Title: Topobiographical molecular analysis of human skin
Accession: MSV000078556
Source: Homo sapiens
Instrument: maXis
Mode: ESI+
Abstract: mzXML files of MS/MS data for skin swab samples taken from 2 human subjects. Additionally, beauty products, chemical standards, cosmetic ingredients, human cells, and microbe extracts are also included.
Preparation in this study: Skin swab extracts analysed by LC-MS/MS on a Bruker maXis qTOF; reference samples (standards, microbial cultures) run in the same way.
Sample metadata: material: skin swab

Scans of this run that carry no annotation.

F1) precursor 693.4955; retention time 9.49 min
- 97.064 = 35
- 115.109 = 60
- 117.090 = 53
- 173.149 = 100
- 175.127 = 32
- 227.153 = 33
- 231.192 = 97
- 233.170 = 43
- 269.717 = 31
- 270.219 = 33
- 351.201 = 37
- 353.075 = 39
- 365.128 = 63
- 377.218 = 31
- 381.104 = 67
- 429.284 = 40
- 485.345 = 40
- 648.633 = 31
- 685.010 = 41
- 685.520 = 80
- 686.017 = 75
- 687.030 = 32
- 687.492 = 76
- 689.484 = 31
- 690.480 = 37
- 691.510 = 84
- 691.676 = 32
- 691.846 = 39
- 691.901 = 39

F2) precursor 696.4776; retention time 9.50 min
- 99.045 = 6
- 107.080 = 7
- 116.112 = 6
- 117.088 = 9
- 135.116 = 7
- 173.152 = 19
- 174.157 = 8
- 175.133 = 14
- 231.195 = 15
- 233.166 = 11
- 246.146 = 6
- 285.816 = 6
- 313.197 = 6
- 347.266 = 6
- 381.103 = 15
- 400.292 = 7
- 522.385 = 6
- 685.007 = 11
- 685.528 = 7
- 687.968 = 6
- 688.010 = 7
- 692.503 = 7
- 692.869 = 7
- 693.206 = 7
- 693.528 = 100
- 693.853 = 7
- 694.034 = 77
- 694.529 = 37

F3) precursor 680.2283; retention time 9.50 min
- 93.065 = 2
- 197.079 = 1
- 221.147 = 1
- 231.193 = 1
- 232.191 = 1
- 241.209 = 2
- 243.171 = 1
- 261.201 = 1
- 263.188 = 1
- 272.189 = 2
- 275.881 = 1
- 307.178 = 1
- 307.760 = 1
- 315.050 = 2
- 327.077 = 1
- 330.233 = 1
- 337.102 = 54
- 337.196 = 1
- 338.103 = 10
- 339.108 = 2
- 339.138 = 2
- 347.281 = 1
- 361.244 = 1
- 362.282 = 1
- 363.805 = 1
- 365.133 = 100
- 366.136 = 28
- 367.137 = 5
- 379.252 = 1
- 381.291 = 2
- 429.271 = 1
- 439.205 = 2
- 451.212 = 1
- 580.927 = 1
- 676.807 = 1
- 677.464 = 1

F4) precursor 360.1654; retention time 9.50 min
- 105.032 = 29
- 106.035 = 4
- 107.963 = 5
- 112.956 = 2
- 149.054 = 2
- 163.073 = 100
- 163.116 = 2
- 164.079 = 13
- 176.979 = 2
- 187.148 = 2
- 192.940 = 1
- 280.200 = 2
- 296.231 = 2
- 357.970 = 2

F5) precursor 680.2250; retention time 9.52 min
- 337.103 = 40
- 338.105 = 10
- 365.134 = 100
- 366.137 = 23
- 367.139 = 4
- 664.453 = 1
- 678.421 = 1

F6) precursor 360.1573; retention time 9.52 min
- 105.032 = 23
- 106.034 = 6
- 107.034 = 1
- 123.040 = 1
- 127.109 = 1
- 145.961 = 2
- 151.090 = 2
- 157.112 = 2
- 163.074 = 100
- 164.077 = 14
- 192.945 = 1
- 207.134 = 2
- 221.113 = 3
- 227.918 = 2
- 275.874 = 2
- 298.233 = 2
- 321.107 = 1
- 343.150 = 16
- 344.149 = 4
- 345.173 = 1

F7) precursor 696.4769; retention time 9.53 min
- 115.111 = 11
- 117.090 = 5
- 157.118 = 3
- 173.152 = 12
- 214.155 = 4
- 231.193 = 6
- 241.199 = 4
- 269.715 = 3
- 289.235 = 4
- 311.219 = 4
- 354.079 = 3
- 365.132 = 4
- 369.262 = 3
- 381.107 = 3
- 463.347 = 3
- 685.013 = 9
- 685.517 = 6
- 686.015 = 5
- 687.485 = 6
- 687.999 = 4
- 688.508 = 3
- 693.025 = 3
- 693.460 = 4
- 693.529 = 100
- 693.854 = 3
- 693.908 = 3
- 694.030 = 84
- 694.529 = 31
- 694.948 = 3

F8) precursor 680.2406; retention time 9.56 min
- 97.060 = 1
- 115.107 = 1
- 231.205 = 1
- 243.099 = 2
- 323.301 = 2
- 337.103 = 49
- 338.107 = 10
- 338.186 = 1
- 339.112 = 3
- 340.131 = 1
- 364.297 = 1
- 365.134 = 100
- 366.137 = 23
- 367.142 = 2
- 399.291 = 1
- 608.400 = 1
- 663.462 = 2
- 677.556 = 2
- 678.514 = 2

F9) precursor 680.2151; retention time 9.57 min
- 117.088 = 2
- 173.149 = 2
- 175.130 = 1
- 177.084 = 1
- 178.094 = 1
- 231.191 = 2
- 233.172 = 2
- 243.096 = 1
- 255.987 = 1
- 277.173 = 1
- 280.253 = 1
- 285.281 = 1
- 298.738 = 1
- 299.250 = 1
- 306.892 = 1
- 328.751 = 1
- 330.230 = 2
- 337.102 = 61
- 338.104 = 13
- 339.109 = 3
- 340.123 = 1
- 357.766 = 1
- 361.246 = 1
- 363.968 = 1
- 365.134 = 100
- 366.136 = 27
- 366.200 = 1
- 367.141 = 4
- 369.145 = 1
- 418.340 = 1
- 429.160 = 1
- 616.508 = 1
- 631.537 = 1
- 663.463 = 2
- 664.457 = 1
- 677.708 = 1

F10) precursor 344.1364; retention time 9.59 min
- 104.852 = 4
- 105.031 = 26
- 106.035 = 5
- 107.964 = 5
- 133.028 = 3
- 155.110 = 4
- 163.073 = 100
- 164.077 = 17
- 164.886 = 4
- 165.078 = 5
- 185.138 = 4
- 209.151 = 3
- 233.110 = 3
- 237.113 = 3
- 293.214 = 3
- 311.191 = 3
- 325.163 = 3
- 325.220 = 3
- 327.080 = 8
- 342.147 = 4
- 342.283 = 4
- 342.331 = 2

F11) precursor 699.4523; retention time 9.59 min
- 111.113 = 5
- 173.152 = 8
- 174.158 = 7
- 231.186 = 5
- 243.169 = 5
- 257.171 = 5
- 309.281 = 11
- 310.272 = 6
- 311.216 = 8
- 343.159 = 8
- 359.174 = 5
- 361.202 = 5
- 381.105 = 6
- 429.273 = 5
- 437.795 = 5
- 603.413 = 5
- 614.378 = 6
- 696.008 = 66
- 696.510 = 100
- 697.009 = 43
- 697.355 = 7
- 697.516 = 25

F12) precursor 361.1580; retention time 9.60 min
- 105.032 = 35
- 106.035 = 6
- 107.962 = 4
- 110.109 = 2
- 149.059 = 2
- 162.982 = 2
- 163.074 = 100
- 164.040 = 2
- 164.075 = 21
- 179.093 = 2
- 191.993 = 2
- 207.137 = 2
- 232.928 = 2
- 327.217 = 2
- 343.151 = 2

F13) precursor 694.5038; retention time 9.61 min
- 115.079 = 21
- 115.111 = 31
- 117.088 = 50
- 173.150 = 100
- 175.130 = 40
- 183.104 = 21
- 186.129 = 21
- 231.159 = 21
- 231.190 = 25
- 233.172 = 43
- 255.226 = 24
- 291.215 = 33
- 334.929 = 21
- 359.257 = 21
- 365.132 = 31
- 381.109 = 30
- 405.316 = 21
- 423.810 = 22
- 473.366 = 21
- 683.574 = 24
- 685.013 = 54
- 685.514 = 23
- 686.022 = 45
- 687.491 = 29
- 691.528 = 50
- 692.576 = 33

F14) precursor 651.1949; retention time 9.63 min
- 109.100 = 3
- 152.111 = 3
- 221.111 = 3
- 232.212 = 3
- 261.101 = 3
- 267.150 = 3
- 268.132 = 3
- 275.877 = 3
- 290.727 = 3
- 306.902 = 3
- 312.286 = 3
- 320.889 = 3
- 322.233 = 3
- 323.290 = 3
- 337.103 = 100
- 337.161 = 3
- 338.107 = 27
- 338.161 = 3
- 339.108 = 11
- 340.106 = 3
- 363.251 = 3
- 365.126 = 3
- 377.231 = 3
- 428.366 = 3
- 568.927 = 3
- 634.561 = 3
- 635.389 = 3
- 648.504 = 2
- 648.929 = 3
- 649.529 = 3

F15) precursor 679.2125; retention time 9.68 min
- 103.968 = 1
- 105.033 = 1
- 107.087 = 1
- 114.132 = 1
- 115.109 = 1
- 121.096 = 1
- 129.075 = 2
- 173.146 = 1
- 175.131 = 1
- 185.132 = 1
- 214.153 = 3
- 231.193 = 2
- 269.717 = 1
- 283.259 = 2
- 289.156 = 1
- 303.894 = 2
- 336.191 = 1
- 337.102 = 45
- 338.107 = 10
- 339.109 = 2
- 358.395 = 1
- 362.240 = 1
- 365.133 = 100
- 366.136 = 25
- 367.141 = 4
- 368.138 = 2
- 383.137 = 3
- 411.350 = 1
- 425.285 = 1
- 447.297 = 1
- 477.376 = 1
- 543.761 = 1
- 607.723 = 1
- 675.468 = 1
- 676.600 = 1
- 677.609 = 2

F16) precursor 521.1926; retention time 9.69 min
- 105.034 = 100
- 107.962 = 53
- 147.954 = 53
- 177.087 = 53
- 178.092 = 55
- 184.884 = 58
- 197.976 = 58
- 226.956 = 61
- 283.173 = 53
- 298.164 = 50
- 335.898 = 61
- 342.787 = 63
- 365.133 = 45
- 379.275 = 50
- 383.254 = 55
- 394.814 = 53
- 479.390 = 45
- 519.316 = 42

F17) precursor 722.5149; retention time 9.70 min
- 107.969 = 51
- 115.109 = 67
- 157.120 = 27
- 228.132 = 25
- 231.193 = 54
- 270.717 = 26
- 283.262 = 92
- 287.280 = 40
- 311.223 = 25
- 337.103 = 36
- 355.068 = 28
- 381.109 = 100
- 387.285 = 31
- 405.340 = 26
- 411.362 = 28
- 430.842 = 28
- 448.311 = 26
- 477.315 = 33
- 496.025 = 25
- 589.473 = 25
- 711.062 = 28
- 719.509 = 47
- 719.632 = 35
- 720.037 = 45
- 720.456 = 47
- 720.504 = 29
- 720.625 = 42
- 720.899 = 26

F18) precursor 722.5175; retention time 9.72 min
- 115.110 = 42
- 117.091 = 78
- 157.122 = 27
- 233.170 = 42
- 234.177 = 27
- 262.250 = 30
- 269.717 = 31
- 283.258 = 70
- 287.158 = 28
- 326.247 = 29
- 337.103 = 90
- 359.218 = 29
- 365.135 = 36
- 369.254 = 33
- 381.106 = 63
- 385.788 = 31
- 443.278 = 28
- 538.456 = 33
- 571.411 = 29
- 575.429 = 29
- 664.533 = 29
- 702.368 = 27
- 714.537 = 100
- 715.057 = 39
- 715.521 = 30
- 716.765 = 35
- 718.618 = 31
- 719.202 = 28
- 719.541 = 27
- 720.629 = 66

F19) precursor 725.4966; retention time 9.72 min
- 107.967 = 10
- 115.107 = 8
- 117.089 = 12
- 173.152 = 15
- 175.133 = 9
- 231.193 = 13
- 255.907 = 7
- 259.098 = 8
- 299.058 = 7
- 305.164 = 7
- 337.103 = 18
- 365.132 = 8
- 371.242 = 12
- 381.113 = 16
- 414.923 = 7
- 445.819 = 7
- 619.451 = 7
- 659.484 = 7
- 714.021 = 13
- 714.533 = 10
- 715.047 = 10
- 721.319 = 7
- 721.581 = 9
- 721.935 = 7
- 722.047 = 10
- 722.320 = 24
- 722.551 = 100
- 722.894 = 9
- 723.050 = 86
- 723.215 = 17
- 723.487 = 8
- 723.558 = 62

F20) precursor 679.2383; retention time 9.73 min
- 175.141 = 1
- 186.127 = 1
- 193.166 = 1
- 197.116 = 1
- 226.952 = 1
- 243.098 = 2
- 262.247 = 1
- 283.263 = 1
- 284.262 = 2
- 334.246 = 1
- 337.103 = 49
- 337.174 = 1
- 337.949 = 1
- 338.104 = 8
- 339.114 = 1
- 365.133 = 100
- 366.137 = 26
- 367.138 = 3
- 664.452 = 1
- 675.799 = 1
- 675.835 = 2
- 676.151 = 2
- 677.159 = 1
- 677.479 = 1
- 677.537 = 1
- 677.603 = 2

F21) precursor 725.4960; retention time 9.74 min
- 117.089 = 7
- 173.152 = 8
- 217.080 = 4
- 231.193 = 5
- 233.176 = 5
- 272.190 = 4
- 337.103 = 9
- 338.104 = 5
- 365.138 = 4
- 381.105 = 15
- 382.116 = 8
- 481.870 = 6
- 619.436 = 3
- 711.031 = 3
- 714.034 = 4
- 714.533 = 4
- 715.539 = 5
- 721.317 = 3
- 721.545 = 8
- 722.321 = 16
- 722.460 = 5
- 722.550 = 100
- 722.883 = 7
- 723.053 = 88
- 723.124 = 5
- 723.327 = 4
- 723.555 = 43

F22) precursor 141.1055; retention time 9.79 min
- 98.069 = 11
- 98.093 = 5
- 99.074 = 5
- 103.052 = 6
- 112.086 = 100
- 113.085 = 12
- 122.091 = 5
- 130.064 = 6

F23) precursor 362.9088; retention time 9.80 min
- 105.031 = 33
- 106.034 = 7
- 107.967 = 7
- 158.962 = 6
- 163.073 = 100
- 164.077 = 28
- 165.076 = 15
- 166.083 = 6
- 216.845 = 6
- 226.948 = 10
- 243.094 = 10
- 320.853 = 9

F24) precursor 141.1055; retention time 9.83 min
- 98.073 = 9
- 98.095 = 4
- 98.958 = 5
- 112.085 = 100
- 113.085 = 11
- 113.999 = 4
- 116.968 = 4
- 124.110 = 5

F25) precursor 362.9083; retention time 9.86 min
- 105.032 = 46
- 106.034 = 7
- 107.037 = 19
- 123.110 = 8
- 163.073 = 100
- 164.075 = 26
- 165.081 = 18
- 189.051 = 7
- 226.948 = 49
- 227.954 = 9
- 228.952 = 8
- 243.102 = 8
- 254.865 = 8
- 296.859 = 8
- 296.937 = 7
- 344.157 = 12
- 347.295 = 8
- 360.374 = 8
- 361.208 = 7

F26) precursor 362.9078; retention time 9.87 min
- 105.032 = 43
- 106.035 = 10
- 133.089 = 12
- 151.110 = 11
- 158.962 = 13
- 163.074 = 100
- 164.080 = 24
- 175.009 = 10
- 199.776 = 8
- 226.948 = 15
- 243.096 = 22
- 274.808 = 9

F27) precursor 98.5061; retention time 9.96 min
- 89.010 = 48
- 89.937 = 52
- 90.006 = 100

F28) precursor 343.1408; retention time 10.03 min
- 105.033 = 50
- 106.032 = 7
- 163.073 = 100
- 164.076 = 13
- 165.083 = 5
- 180.977 = 5
- 235.868 = 6
- 258.883 = 5
- 267.020 = 5
- 274.910 = 5
- 279.884 = 5
- 288.015 = 6
- 307.268 = 6
- 341.213 = 6
- 341.265 = 4
